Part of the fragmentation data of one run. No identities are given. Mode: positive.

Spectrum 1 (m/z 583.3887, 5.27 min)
Mass;abundance %
583.394;100
581.814;11
581.377;8
580.678;9
580.396;11
557.991;9
526.286;8
525.372;7
524.283;11
508.353;10
451.212;14
450.185;15
409.346;7
409.311;8
403.295;8
375.115;12
320.056;12
293.122;7
291.200;8
273.038;10
264.002;7
262.995;12
244.169;8
229.936;7
216.992;7
181.000;11
167.108;10
140.972;10

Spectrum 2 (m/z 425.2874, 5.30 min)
Mass;abundance %
425.289;100
423.364;3
422.813;2
405.315;2
389.335;2
385.284;2
347.275;2
340.278;3
285.238;2
275.167;2
265.245;3
247.164;2
243.160;2
211.148;2
205.126;3
201.012;2
127.145;3
83.083;3

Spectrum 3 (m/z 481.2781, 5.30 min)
Mass;abundance %
481.279;100
479.402;4
479.347;20
479.269;3
479.224;4
478.364;5
478.336;7
461.372;4
461.336;6
453.130;3
444.362;9
443.357;15
439.223;3
421.341;4
420.346;3
407.309;4
389.136;4
333.296;3
315.182;3
291.226;3
283.173;3
261.188;3
233.221;3
233.086;4
167.065;3
140.073;5
133.084;3
117.085;3

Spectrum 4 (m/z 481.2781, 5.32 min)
Mass;abundance %
481.277;100
479.413;11
479.368;14
479.310;12
479.262;47
478.343;8
461.337;12
443.357;11
426.223;8
425.373;7
425.339;9
419.239;7
403.314;8
401.342;7
391.204;8
357.317;7
343.306;9
341.263;7
319.245;10
295.078;7
283.109;8
237.061;8
208.102;8
205.115;8
167.066;9
144.077;10
143.065;7
125.056;7

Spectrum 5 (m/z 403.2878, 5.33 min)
Mass;abundance %
403.282;100
401.353;9
401.316;3
401.273;13
401.233;4
400.347;3
384.329;4
383.342;3
369.001;5
357.981;5
351.820;4
347.004;3
295.226;4
284.982;4
245.183;3
228.903;3
216.000;4
198.003;3
167.098;3
163.078;3
159.123;5
135.112;3
125.093;3
121.064;5

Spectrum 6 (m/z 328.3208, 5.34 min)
Mass;abundance %
328.326;100
326.278;26
326.209;7
313.261;9
311.301;17
311.275;8
310.310;10
309.220;6
287.060;10
286.911;7
284.950;6
279.090;7
267.271;5
263.890;8
218.881;8
159.099;7
123.114;8
110.100;7
85.096;8
80.944;10

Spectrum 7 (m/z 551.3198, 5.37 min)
Mass;abundance %
551.317;100
549.386;12
549.358;7
549.137;4
549.107;3
548.354;3
540.220;4
519.283;3
496.350;3
477.239;5
450.259;5
442.015;4
426.165;3
381.989;4
371.107;3
353.062;4
341.314;6
299.356;5
287.150;3
265.260;3
264.219;3
255.159;4
249.151;4
245.180;3
231.205;4
166.089;4
131.045;4
83.018;6

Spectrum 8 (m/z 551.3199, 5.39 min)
Mass;abundance %
551.318;100
549.385;4
549.317;8
533.466;2
524.407;2
501.294;2
495.251;4
493.294;3
477.240;3
451.285;2
449.240;4
377.200;2
372.903;3
355.074;2
338.872;2
298.345;3
298.273;2
285.012;2
283.274;2
252.122;4
249.256;2
247.932;2
199.106;3
177.926;2
154.181;3
131.062;2
116.028;4
81.068;2

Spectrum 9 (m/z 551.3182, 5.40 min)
Mass;abundance %
551.324;100
549.381;14
549.343;9
549.298;25
548.613;7
544.605;6
535.464;4
520.204;4
516.858;4
509.332;5
493.312;6
481.028;4
477.242;4
452.247;5
450.252;4
436.060;4
420.149;4
406.297;5
373.266;6
337.116;11
300.081;4
298.349;9
297.084;4
281.244;5
279.206;4
253.147;4
224.066;4
172.093;5

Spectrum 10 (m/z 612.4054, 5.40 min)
Mass;abundance %
612.409;100
609.460;13
592.444;8
575.322;6
564.393;8
558.017;12
548.947;6
507.786;6
476.316;8
469.334;6
460.271;6
422.375;7
391.125;8
371.333;8
355.262;6
338.107;8
337.106;6
295.224;8
284.275;11
281.258;6
279.226;6
256.912;6
249.911;7
198.181;7
190.170;8
187.083;7
117.091;9
97.057;6

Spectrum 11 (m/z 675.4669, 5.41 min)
Mass;abundance %
675.464;100
673.524;11
673.487;13
672.436;14
650.771;6
640.265;7
639.454;9
555.238;8
529.367;7
514.377;7
489.382;10
435.039;8
426.222;8
417.040;7
373.222;6
365.139;36
362.270;8
347.232;6
338.109;6
337.105;27
337.062;8
335.175;7
314.107;7
311.212;8
269.197;11
229.852;6
213.111;11
213.018;7

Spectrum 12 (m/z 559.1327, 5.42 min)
Mass;abundance %
559.130;100
557.339;2
556.471;2
556.423;2
501.275;2
483.368;2
395.374;3
374.091;2
373.091;2
364.183;2
361.234;2
359.076;2
358.069;5
357.078;3
348.208;2
342.219;2
300.059;4
299.068;3
283.262;2
227.169;2
225.050;4
223.064;2
216.097;1
211.012;2
208.105;2
207.099;2
202.031;2
169.058;2

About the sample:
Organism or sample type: Homo sapiens
Mass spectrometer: maXis
Study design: Pilot drug metabolism study in healthy human volunteers who received drugs used for CYP phenotype measurement. Urine, fecal and skin samples were collected and analysed by LC-MS, with blood samples at timed points after dosing.
Material: feces
Clinical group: healthy
Study: DrugMetabolism
